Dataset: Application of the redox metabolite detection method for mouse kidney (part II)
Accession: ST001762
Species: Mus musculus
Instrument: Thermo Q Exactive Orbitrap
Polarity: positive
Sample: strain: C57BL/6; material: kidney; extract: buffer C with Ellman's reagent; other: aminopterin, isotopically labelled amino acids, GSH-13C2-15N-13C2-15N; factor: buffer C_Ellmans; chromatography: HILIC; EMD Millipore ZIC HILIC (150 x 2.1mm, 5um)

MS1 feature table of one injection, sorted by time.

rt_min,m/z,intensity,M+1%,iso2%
6.04,403.026,3.2e5,-,-
6.04,313.143,2.8e5,-,-
6.04,236.222,2.3e5,-,-
6.04,782.569,1.6e5,-,-
6.07,137.041,6.7e5,-,-
6.07,267.134,5.5e5,-,-
6.07,536.166,4.9e5,-,-
6.07,141.066,4.7e5,-,-
6.07,356.279,4.2e5,-,-
6.07,137.053,3.7e5,-,-
6.07,300.084,3.4e5,-,-
6.07,275.087,3.2e5,-,-
6.07,287.160,2.8e5,-,-
6.07,176.139,2.7e5,-,-
6.07,309.042,2.5e5,-,-
6.07,137.088,2.3e5,-,-
6.07,283.038,1.3e5,-,-
6.09,400.183,7.2e5,-,-
6.09,87.100,3.3e5,-,-
6.09,92.110,3.0e5,-,-
6.09,401.058,2.8e5,-,-
6.09,137.089,2.3e5,-,-
6.12,246.108,8.0e5,-,-
6.12,372.151,4.2e5,-,-
6.12,158.096,2.8e5,-,-
6.12,143.107,2.0e5,-,-
6.12,734.259,1.7e5,-,-
6.14,418.139,4.0e5,-,-
6.14,285.083,3.7e5,-,-
6.14,135.027,2.5e5,-,-
6.14,678.290,2.5e5,-,-
6.14,199.169,2.5e5,-,-
6.14,268.090,2.4e5,-,-
6.14,172.116,2.0e5,-,-
6.14,158.117,1.2e5,-,-
6.17,118.100,7.4e5,-,-
6.17,118.074,6.6e5,-,-
6.17,420.319,4.7e5,-,-
6.17,231.097,3.3e5,-,-
6.17,140.068,2.5e5,-,-
